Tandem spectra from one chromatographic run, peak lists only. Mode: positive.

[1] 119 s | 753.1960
380.0953 (999), 381.0986 (185), 185.0420 (104), 218.0426 (80), 396.0900 (55), 231.0475 (46), 194.0450 (29), 382.1018 (24), 166.0504 (23)

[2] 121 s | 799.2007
426.1006 (999), 185.0420 (848), 231.0475 (496), 427.1039 (199), 203.0525 (174), 191.0552 (146), 396.0900 (145), 186.0455 (65), 232.0509 (43), 209.9848 (41), 218.0422 (37), 166.0498 (32), 169.0470 (30), 246.0369 (29), 266.9816 (29), 397.0926 (28), 409.0971 (26), 428.1072 (24)

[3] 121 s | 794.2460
224.0553 (999), 196.0603 (618), 242.0657 (526), 194.0447 (189), 166.0498 (179), 225.0591 (128), 212.0552 (115), 181.0368 (109), 243.0689 (64), 197.0637 (64), 153.0543 (48), 137.0471 (34), 85.0284 (28), 195.0485 (20)

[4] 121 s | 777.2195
194.0448 (999), 224.0554 (926), 166.0499 (854), 196.0604 (585), 212.0553 (368), 242.0657 (202), 225.0592 (127), 181.0369 (125), 195.0482 (107), 167.0534 (82), 153.0544 (56), 197.0637 (56), 123.0440 (51), 137.0471 (48), 110.0600 (43), 213.0587 (42), 138.0552 (40), 243.0690 (26)

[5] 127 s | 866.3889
493.2805 (999), 494.2834 (349), 265.0856 (160), 155.1178 (112), 84.9597 (62), 229.2027 (60), 464.2537 (54), 98.0965 (53), 251.0701 (51), 280.0123 (46), 450.2379 (45), 266.0932 (36), 119.0504 (32), 495.2958 (31), 476.2650 (27), 100.0767 (26), 262.0067 (26), 419.2037 (25)

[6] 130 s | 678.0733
236.0033 (999), 166.0499 (949), 248.0033 (763), 263.9984 (486), 233.9912 (253), 274.9900 (251), 339.0465 (215), 291.9975 (194), 237.0060 (181), 238.0194 (135), 123.0443 (135), 245.9871 (132), 351.0468 (131), 367.0432 (121), 275.9963 (118), 167.0540 (111), 249.0094 (109), 138.0566 (107)

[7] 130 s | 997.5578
493.2807 (999), 494.2837 (319), 265.0856 (137), 505.2807 (97), 155.1178 (70), 229.2023 (46), 464.2548 (46), 98.0964 (45), 450.2379 (44), 251.0699 (41), 506.2825 (33), 476.2540 (29), 495.2870 (27), 214.1915 (25), 266.0894 (24), 119.0492 (24), 100.0757 (23), 322.1445 (21)

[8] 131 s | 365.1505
265.0857 (999), 119.0492 (510), 120.0574 (370), 266.0890 (215), 91.0542 (110), 146.0365 (89), 145.0304 (56), 247.0753 (46), 219.0806 (34), 121.0618 (33), 347.1457 (28), 291.0686 (24), 237.0952 (24)

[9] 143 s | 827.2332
409.0981 (999), 185.0421 (370), 379.0874 (368), 231.0475 (299), 410.1030 (282), 440.1163 (275), 246.0372 (266), 169.0471 (261), 157.0472 (189), 113.0209 (173), 96.0182 (153), 141.0522 (148), 97.0261 (146), 230.0424 (138), 186.0496 (129), 125.0210 (125), 127.0366 (124), 95.0104 (123)

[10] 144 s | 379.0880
169.0471 (999), 141.0522 (588), 113.0209 (569), 97.0261 (548), 95.0104 (489), 157.0472 (446), 96.0183 (436), 125.0210 (403), 127.0366 (377), 379.0877 (229), 83.0105 (200), 128.0449 (157), 139.0368 (137), 114.0292 (121), 158.0551 (107), 111.0418 (93), 216.0270 (92), 186.0496 (89)

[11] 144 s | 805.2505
166.0500 (999), 196.0605 (635), 194.0449 (259), 224.0556 (171), 181.0372 (99), 226.0714 (89), 167.0537 (84), 147.0443 (82), 225.0623 (75), 153.0547 (63), 197.0640 (63), 256.0824 (45), 195.0516 (45), 137.0476 (40), 123.0441 (39), 447.3464 (39), 138.0555 (31), 95.0493 (31)

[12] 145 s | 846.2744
379.0874 (999), 231.0475 (316), 185.0421 (287), 380.0916 (224), 169.0473 (153), 410.1065 (135), 113.0209 (101), 157.0473 (99), 96.0182 (89), 97.0261 (86), 127.0366 (83), 141.0523 (74), 125.0209 (66), 186.0493 (59), 95.0103 (58), 315.0502 (57), 379.0426 (56), 230.0460 (49)

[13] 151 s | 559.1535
298.0699 (999), 140.0703 (724), 299.0549 (545), 352.0815 (515), 203.0849 (439), 186.0787 (417), 395.0838 (349), 130.0515 (341), 413.0931 (339), 313.0764 (313), 85.0295 (307), 327.0555 (306), 215.1058 (304), 98.0612 (298), 152.0728 (293), 283.0651 (244), 311.0588 (226), 313.0381 (206)

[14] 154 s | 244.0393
198.0074 (999), 179.9967 (234), 216.0182 (156), 199.0107 (76), 221.0237 (36), 170.0149 (29), 152.0037 (25)

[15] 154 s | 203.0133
150.0312 (999), 141.0258 (529), 127.0285 (170), 198.0075 (102), 159.0366 (69), 118.0232 (54), 132.0219 (36), 165.0425 (26), 189.0364 (23), 139.9838 (20)

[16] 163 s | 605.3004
85.0285 (999), 493.2816 (488), 265.0858 (284), 403.0328 (270), 427.1031 (235), 129.0562 (229), 313.0693 (212), 605.3089 (203), 494.2828 (199), 385.0245 (194), 413.0868 (183), 395.0780 (162), 155.1177 (160), 409.0922 (156), 413.0199 (145), 299.0592 (131), 431.1039 (126), 329.0701 (115)

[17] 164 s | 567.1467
166.0500 (999), 138.0550 (360), 194.0448 (259), 110.0601 (115), 167.0535 (103), 122.0601 (45), 127.0391 (41), 123.0442 (32), 139.0585 (32), 195.0482 (26), 95.0492 (23)

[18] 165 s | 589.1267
213.0370 (999), 378.0798 (847), 424.0850 (500), 231.0476 (402), 259.0421 (367), 396.0899 (347), 589.1266 (246), 160.0370 (188), 379.0823 (183), 425.0882 (132), 169.0473 (130), 382.0927 (126), 161.0210 (113), 188.0347 (100), 343.0807 (98), 214.0440 (97), 185.0427 (88), 216.0267 (80)

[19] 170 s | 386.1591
215.0703 (999), 386.1598 (668), 257.0807 (521), 130.0863 (473), 211.0754 (414), 216.0739 (172), 258.0840 (98), 201.0546 (90), 212.0788 (71), 183.0806 (53), 109.0285 (50), 151.0752 (35), 131.0898 (32), 299.0534 (27), 187.0757 (26), 137.0597 (25), 197.0600 (25), 166.0501 (21)

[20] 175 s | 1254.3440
532.1449 (999), 299.0545 (543), 496.1236 (422), 329.0654 (415), 174.0762 (387), 339.0500 (329), 533.1486 (306), 327.0496 (228), 341.0656 (213), 359.0763 (184), 514.1348 (119), 497.1264 (100), 287.0547 (98), 300.0577 (81), 395.0764 (77), 246.0969 (74), 85.0286 (71), 313.0755 (71)

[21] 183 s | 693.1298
403.0337 (999), 385.0231 (525), 401.0176 (368), 417.0495 (315), 404.0375 (229), 469.0433 (204), 389.0174 (189), 399.0392 (158), 419.0281 (154), 421.0450 (147), 501.0710 (146), 487.0558 (111), 386.0250 (106), 441.0498 (97), 415.0325 (92), 375.0387 (86), 483.0574 (80), 519.0822 (75)

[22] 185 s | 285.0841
285.0842 (999), 216.0270 (561), 188.0318 (337), 120.0420 (193), 98.0600 (72), 217.0334 (52), 147.0452 (38), 92.0476 (36), 147.1182 (21), 189.0370 (21), 206.0451 (16), 123.1180 (13), 95.0861 (12), 121.0662 (12), 196.1120 (11)

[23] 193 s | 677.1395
387.0392 (999), 369.0284 (574), 385.0229 (434), 388.0429 (236), 453.0498 (224), 403.0342 (171), 373.0245 (166), 405.0495 (133), 370.0317 (126), 386.0341 (98), 471.0581 (94), 351.0240 (90), 359.0504 (79), 441.0577 (78), 425.0623 (68), 367.0205 (66), 454.0609 (61), 299.0601 (53)

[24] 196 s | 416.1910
133.1013 (999), 327.0498 (186), 134.1047 (135), 299.0543 (74), 381.1020 (40), 313.0750 (29), 328.0562 (24)

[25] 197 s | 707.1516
417.0497 (999), 399.0386 (512), 415.0339 (443), 483.0599 (215), 418.0537 (184), 403.0341 (170), 433.0430 (159), 435.0608 (151), 400.0438 (125), 501.0691 (124), 389.0626 (78), 455.0749 (75), 525.2588 (68), 416.0451 (66), 570.2795 (65), 471.0660 (60), 381.0353 (57), 421.0457 (52)

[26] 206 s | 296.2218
232.9282 (999), 250.9387 (669), 296.2216 (403), 204.9334 (286), 194.0271 (205), 84.9598 (177), 176.9386 (169), 214.9208 (162), 222.9474 (112), 186.9257 (103), 158.9279 (93), 105.0710 (77), 222.0253 (56), 232.9072 (53), 91.0548 (42), 119.0867 (27), 233.9340 (26), 107.0864 (26)

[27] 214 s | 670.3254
265.0855 (999), 670.3232 (624), 503.2675 (310), 84.0818 (269), 448.2319 (257), 153.1019 (239), 184.1452 (227), 119.0493 (226), 266.0924 (204), 615.2943 (168), 155.1199 (148), 616.2968 (135), 504.2755 (71), 449.2345 (57), 265.0599 (54), 463.2500 (53), 419.1996 (52), 462.2440 (51)

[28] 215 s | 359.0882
166.0500 (999), 194.0449 (182), 167.0533 (106), 138.0549 (70), 110.0600 (45), 123.0441 (39), 221.0566 (28), 95.0501 (23)

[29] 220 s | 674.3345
527.2783 (999), 528.2819 (320), 356.1957 (301), 458.2160 (188), 231.0472 (177), 168.0867 (148), 270.1053 (85), 275.2056 (83), 81.0704 (79), 599.3094 (73), 356.1552 (71), 424.2596 (58), 165.0923 (57), 109.1023 (55), 575.5092 (54), 357.1962 (54), 581.2993 (51), 331.0053 (47)

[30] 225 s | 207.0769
166.0499 (999), 84.9598 (830), 143.9968 (341), 102.9703 (158), 125.9862 (130), 167.0533 (108), 120.9808 (61), 149.0598 (49), 162.0074 (35)

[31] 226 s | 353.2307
147.0464 (999), 230.1443 (445), 163.0419 (205), 308.9043 (73), 119.0505 (61), 124.0887 (56), 336.2615 (51), 273.1380 (51), 90.9778 (49), 81.0707 (46), 231.1452 (46), 218.8717 (42), 145.0313 (38), 288.9306 (37), 96.0712 (35), 95.0864 (35), 107.0503 (34), 202.1119 (33)

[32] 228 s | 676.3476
529.2944 (999), 170.0999 (360), 530.2976 (323), 272.1185 (230), 426.2679 (150), 511.2839 (135), 277.2158 (119), 273.1250 (110), 231.0433 (106), 334.2202 (100), 531.2976 (88), 583.3048 (85), 601.3174 (73), 409.2520 (73), 640.3250 (59), 512.2881 (55), 352.2368 (48), 676.3467 (47)

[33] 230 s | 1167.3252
313.0699 (999), 299.0545 (911), 395.0762 (511), 409.0915 (469), 427.1008 (377), 329.0712 (369), 353.0661 (326), 413.0851 (319), 339.0550 (292), 367.0876 (241), 341.0719 (239), 343.0864 (231), 300.0627 (214), 314.0784 (199), 325.0744 (170), 431.1022 (167), 499.1324 (162), 327.0555 (162)

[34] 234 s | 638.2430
638.2412 (999), 312.0494 (639), 349.1689 (268), 383.1575 (259), 365.1463 (184), 331.1644 (164), 330.0667 (134), 294.0442 (130), 509.2086 (130), 255.0333 (130), 222.0584 (111), 201.0208 (108), 219.0310 (90), 268.0620 (75), 346.0439 (57), 620.2366 (55), 313.0564 (54), 381.1470 (54)

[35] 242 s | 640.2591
640.2581 (999), 312.0494 (581), 351.1841 (466), 385.1723 (232), 511.2128 (171), 268.0647 (165), 330.0673 (148), 369.2010 (132), 333.1787 (125), 219.0320 (119), 352.1943 (115), 222.0587 (105), 294.0443 (103), 346.0434 (101), 255.0327 (100), 367.1665 (98), 201.0210 (57), 286.0735 (52)

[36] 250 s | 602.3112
455.2574 (999), 456.2607 (278), 352.2305 (203), 242.1209 (182), 344.1400 (120), 370.2477 (77), 457.2671 (74), 81.0707 (62), 277.2200 (61), 231.0472 (59), 95.0862 (48), 334.2233 (47), 309.1900 (46), 116.0171 (38), 602.3190 (30), 224.1128 (27), 308.2072 (27), 409.2599 (27)

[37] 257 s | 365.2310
365.2301 (999), 90.9776 (54), 293.2142 (30), 275.2036 (24), 81.0704 (21), 203.0546 (18), 202.1099 (18), 93.0708 (18), 204.9376 (14), 119.0865 (13)

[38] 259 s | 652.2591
312.0503 (999), 652.2577 (760), 330.0672 (296), 523.2239 (245), 379.1692 (220), 328.1073 (201), 219.0322 (187), 255.0308 (174), 577.2358 (173), 222.0576 (96), 191.0194 (90), 268.0639 (77), 286.0739 (76), 201.0206 (74), 344.0265 (63), 634.2520 (63), 329.1105 (59), 235.0095 (56)

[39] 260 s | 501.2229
389.2299 (999), 501.2232 (346), 390.2336 (300), 134.9819 (202), 293.2151 (54), 407.2434 (41), 391.2446 (28), 333.2072 (25), 81.0705 (24), 209.0214 (23), 176.9940 (21)

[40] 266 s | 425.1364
425.1360 (999), 268.1905 (506), 269.1942 (181), 180.1383 (151), 147.0440 (143), 90.9767 (100), 232.9320 (84), 220.9377 (60), 167.0722 (56), 250.9430 (54), 168.1034 (27), 181.1448 (26), 288.9257 (23), 257.0365 (21), 169.0278 (20), 133.0657 (19), 239.0252 (19), 367.2466 (18)

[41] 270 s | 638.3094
638.3095 (999), 509.2660 (834), 510.2693 (283), 365.2202 (178), 491.2625 (83), 278.0776 (73), 547.1763 (68), 221.0570 (59), 147.0453 (59), 622.3033 (47), 234.8914 (46), 572.1697 (43), 250.2411 (42), 464.0768 (40), 378.8260 (39), 467.4146 (39), 237.1918 (34)

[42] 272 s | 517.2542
405.2613 (999), 517.2529 (319), 406.2649 (311), 147.0441 (209), 134.9818 (118), 423.2790 (32), 349.2375 (28), 405.1821 (26)

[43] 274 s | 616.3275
469.2732 (999), 470.2768 (248), 256.1364 (140), 231.0473 (122), 366.2542 (115), 358.1628 (92), 541.3033 (78), 116.0178 (73), 471.2839 (66), 277.2203 (64), 170.1015 (61), 469.2126 (45), 340.2343 (37), 334.2227 (35), 81.0705 (34), 384.2606 (29), 542.3104 (29), 308.2060 (28)

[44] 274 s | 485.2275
373.2350 (999), 134.9834 (243), 374.2390 (233), 485.2283 (196), 469.2338 (185), 147.0462 (69), 179.1455 (60), 90.9773 (57), 95.0860 (34), 81.0707 (31), 93.0705 (29), 350.8974 (28), 375.2483 (25), 335.2607 (23), 220.9383 (21), 374.3431 (20)

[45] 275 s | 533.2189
383.2110 (999), 351.1840 (830), 519.2031 (728), 487.1754 (605), 313.0695 (479), 421.2940 (471), 533.2187 (464), 365.1992 (456), 384.2210 (283), 333.1787 (226), 184.0761 (225), 469.1743 (219), 501.1985 (219), 352.1924 (215), 186.9697 (200), 520.2150 (122), 365.2735 (122), 459.1872 (121)

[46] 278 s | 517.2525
405.2614 (999), 517.2549 (635), 406.2714 (182), 423.2769 (62), 349.2405 (45), 134.9833 (43), 351.1886 (42), 397.8925 (36), 176.9946 (33), 299.0651 (30), 369.4088 (29), 91.9278 (27), 79.8713 (26)

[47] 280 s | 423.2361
423.2358 (999), 90.9767 (145), 220.9379 (124), 292.1955 (109), 288.9259 (63), 349.1727 (55), 367.1858 (34), 387.2192 (27), 260.1670 (26), 206.1562 (26), 268.1917 (21), 361.1721 (18), 172.9548 (16), 82.9454 (16), 169.0279 (16), 247.0888 (15)

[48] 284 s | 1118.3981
147.0441 (999), 245.0808 (799), 399.1445 (199), 167.0727 (128), 246.0844 (127), 563.1924 (114), 367.1192 (93), 148.0474 (90), 119.0491 (85), 339.1238 (74), 417.1544 (68), 564.2061 (50), 91.0551 (48), 368.1302 (45), 307.1019 (41), 384.1233 (39), 233.0844 (38), 245.0581 (38)

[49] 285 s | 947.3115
161.0598 (999), 133.0648 (410), 147.0441 (354), 783.2631 (300), 105.0700 (241), 207.0656 (240), 193.0859 (181), 205.0478 (148), 784.2641 (141), 191.0707 (119), 162.0635 (101), 189.0548 (89), 175.0394 (88), 591.1974 (70), 903.3398 (59), 429.1576 (48), 184.0509 (48), 115.0551 (32)

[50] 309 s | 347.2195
347.2195 (999), 278.1476 (6)

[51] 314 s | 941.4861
493.2300 (999), 156.9639 (270), 494.2333 (253), 461.2038 (152), 124.9376 (72), 337.2733 (60), 462.2064 (37), 212.9901 (34), 495.2349 (24)

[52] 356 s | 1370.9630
495.2659 (999), 439.2034 (493), 551.3285 (427), 663.4542 (372), 496.2692 (338), 607.3913 (330), 383.1405 (220), 552.3323 (176), 664.4579 (160), 608.3947 (133), 440.2061 (129), 327.0834 (45), 497.2718 (40), 384.1463 (38), 81.0700 (33), 708.5141 (31), 665.4653 (31), 95.0865 (27)

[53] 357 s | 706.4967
495.2658 (999), 439.2032 (612), 551.3283 (424), 607.3909 (343), 383.1408 (336), 496.2690 (244), 663.4539 (241), 440.2068 (128), 552.3316 (118), 327.0774 (115), 608.3947 (102), 576.5068 (78), 664.4578 (69), 384.1442 (54), 577.5107 (42), 81.0701 (34), 497.2724 (32), 95.0856 (31)

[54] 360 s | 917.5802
551.2653 (999), 552.2697 (542), 639.2827 (427), 621.2703 (376), 640.2843 (199), 622.2756 (180), 917.5770 (168), 579.2612 (141), 641.2677 (108), 553.2769 (106), 565.2423 (96), 607.2553 (86), 609.2332 (84), 415.1747 (82), 623.2698 (79), 537.2610 (62), 561.2612 (59), 547.2429 (58)

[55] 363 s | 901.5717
591.2604 (999), 605.2394 (658), 531.2387 (518), 592.2646 (494), 563.2684 (430), 623.2831 (419), 545.2181 (380), 606.2431 (347), 559.2349 (218), 532.2421 (214), 564.2717 (201), 624.2876 (187), 901.5809 (173), 546.2205 (158), 515.2456 (124), 573.2154 (118), 503.2445 (118), 622.2739 (118)

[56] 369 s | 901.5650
605.2397 (999), 545.2178 (747), 591.2606 (719), 606.2426 (429), 531.2392 (410), 592.2638 (328), 546.2206 (312), 563.2704 (310), 623.2774 (306), 517.2224 (210), 621.2346 (204), 622.2557 (182), 532.2432 (171), 573.2131 (171), 559.2350 (170), 529.2236 (152), 564.2721 (145), 499.2133 (144)

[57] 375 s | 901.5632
591.2603 (999), 605.2394 (808), 531.2390 (540), 545.2177 (519), 592.2635 (437), 563.2672 (402), 606.2426 (333), 623.2826 (313), 559.2341 (217), 532.2424 (208), 546.2208 (204), 515.2452 (180), 564.2706 (165), 485.2335 (160), 573.2134 (140), 624.2859 (134), 517.2225 (133), 529.2238 (116)

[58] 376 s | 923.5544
537.2260 (999), 538.2291 (361), 645.2616 (198), 923.5598 (165), 551.2058 (107), 646.2679 (97), 613.2430 (85), 539.2357 (60), 556.1934 (52), 552.2184 (48), 614.2563 (37), 627.2346 (37), 595.2070 (34), 197.0838 (33), 81.0706 (33), 537.1468 (31), 522.2115 (31), 91.0580 (27)

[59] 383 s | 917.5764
579.2609 (999), 639.2816 (956), 565.2449 (927), 503.2449 (779), 640.2876 (636), 917.5728 (575), 580.2640 (547), 641.2949 (374), 566.2480 (346), 465.2289 (325), 552.2719 (296), 504.2495 (295), 521.2565 (264), 607.2557 (263), 581.2736 (249), 886.5704 (146), 553.2894 (145), 609.2792 (142)

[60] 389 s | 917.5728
639.2829 (999), 579.2607 (902), 565.2451 (792), 503.2442 (741), 640.2866 (479), 917.5773 (436), 580.2650 (367), 566.2491 (354), 552.2729 (342), 504.2482 (328), 607.2548 (316), 521.2534 (290), 465.2295 (250), 641.2985 (240), 581.2731 (230), 547.2345 (146), 885.5450 (139), 553.2870 (115)

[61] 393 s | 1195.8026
549.2493 (999), 550.2538 (440), 533.2524 (387), 1195.7999 (326), 593.2863 (224), 609.2750 (109), 917.5215 (102), 534.2620 (99), 592.2796 (94), 608.2777 (90), 587.5569 (89), 551.2693 (79), 565.2891 (67), 465.2330 (64), 661.3125 (63), 197.2443 (61), 493.2658 (57), 281.8336 (57)

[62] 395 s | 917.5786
639.2816 (999), 579.2604 (913), 503.2446 (846), 565.2453 (772), 580.2649 (507), 640.2845 (505), 917.5760 (487), 607.2558 (484), 885.5541 (403), 621.2712 (401), 552.2723 (357), 566.2492 (305), 504.2462 (299), 886.5544 (287), 521.2543 (286), 465.2296 (273), 547.2336 (214), 480.2506 (171)

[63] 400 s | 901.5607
623.2722 (999), 605.2399 (523), 624.2745 (513), 545.2186 (494), 591.2612 (466), 563.2707 (454), 531.2392 (322), 517.2218 (266), 592.2670 (223), 606.2422 (195), 546.2189 (182), 564.2712 (160), 607.2517 (158), 535.2361 (151), 547.2324 (140), 559.2335 (140), 625.2767 (137), 529.2335 (122)

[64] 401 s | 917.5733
503.2442 (999), 579.2594 (839), 565.2445 (829), 639.2812 (697), 607.2556 (556), 580.2643 (542), 504.2482 (485), 885.5515 (349), 521.2552 (343), 552.2734 (327), 566.2463 (309), 640.2831 (299), 621.2701 (288), 547.2354 (275), 886.5494 (246), 465.2279 (243), 606.2624 (203), 561.2509 (189)

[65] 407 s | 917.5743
503.2437 (999), 579.2609 (818), 639.2812 (752), 565.2447 (670), 885.5515 (585), 607.2556 (515), 886.5555 (436), 640.2845 (368), 580.2635 (348), 917.5771 (345), 504.2468 (343), 547.2348 (336), 552.2738 (334), 521.2542 (319), 566.2495 (269), 606.2485 (244), 608.2591 (239), 465.2285 (222)

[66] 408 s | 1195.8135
219.1746 (999), 563.2271 (567), 163.1118 (438), 564.2302 (303), 549.2505 (258), 220.1815 (214), 107.0503 (200), 619.2885 (198), 533.2645 (171), 675.3683 (155), 732.4322 (154), 676.3669 (153), 205.1256 (139), 731.4251 (134), 730.3098 (115), 1195.8191 (114), 550.2628 (102), 620.3022 (89)

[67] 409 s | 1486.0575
539.2415 (999), 540.2446 (286), 893.5555 (199), 894.5586 (116), 615.2568 (60), 510.2025 (23), 616.2605 (21), 538.2316 (20)

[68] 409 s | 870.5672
533.2545 (999), 593.2755 (931), 592.2678 (324), 534.2573 (194), 594.2788 (185), 459.2175 (113), 460.2242 (88), 461.2323 (75), 519.2385 (38), 505.2189 (30), 492.2523 (27)

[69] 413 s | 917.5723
503.2441 (999), 579.2598 (818), 639.2810 (767), 565.2448 (726), 607.2547 (615), 885.5522 (486), 580.2638 (406), 504.2483 (397), 886.5551 (379), 521.2531 (376), 552.2730 (365), 917.5745 (342), 547.2341 (309), 640.2875 (296), 465.2279 (287), 566.2491 (283), 608.2575 (229), 606.2490 (196)

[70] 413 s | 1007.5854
939.6018 (999), 940.6058 (693), 683.3586 (199), 659.3732 (122), 941.6221 (122), 777.5653 (57), 405.1440 (51), 684.3720 (50), 85.0292 (35), 97.0293 (33), 1002.9966 (32), 699.9067 (31), 95.0859 (30), 807.3470 (30), 150.0597 (28), 129.9707 (28), 202.0910 (27)

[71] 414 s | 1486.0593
539.2414 (999), 540.2445 (307), 893.5554 (176), 894.5594 (103), 615.2570 (60), 541.2468 (25)

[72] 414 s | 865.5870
865.5956 (999), 409.1979 (607), 593.2755 (535), 847.5854 (405), 533.2554 (379), 477.2700 (246), 848.6102 (241), 410.2072 (198), 534.2642 (102), 257.0809 (88), 592.2784 (82), 613.3976 (81), 614.3976 (72), 697.4662 (63), 765.5250 (59), 93.0708 (59), 410.9608 (57), 436.4375 (53)

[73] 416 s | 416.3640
151.0754 (999), 416.3647 (644), 191.1067 (277), 150.0676 (217), 152.0831 (95), 164.0855 (44), 122.0735 (22), 119.0864 (21)

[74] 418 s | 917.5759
503.2438 (999), 579.2610 (920), 639.2818 (880), 565.2440 (779), 607.2554 (612), 885.5543 (587), 580.2632 (501), 886.5584 (432), 521.2548 (430), 552.2705 (422), 640.2866 (399), 504.2484 (359), 465.2281 (322), 566.2487 (309), 547.2331 (305), 608.2563 (276), 606.2444 (218), 548.2383 (213)

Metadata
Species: Zea mays
Mass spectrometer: Q-Exactive
Preparation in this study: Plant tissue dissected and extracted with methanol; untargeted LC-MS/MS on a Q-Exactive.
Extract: methanol
Treatment: untreated control
Material: corn plant tissue
Project: Corn-Bacillus Interaction V
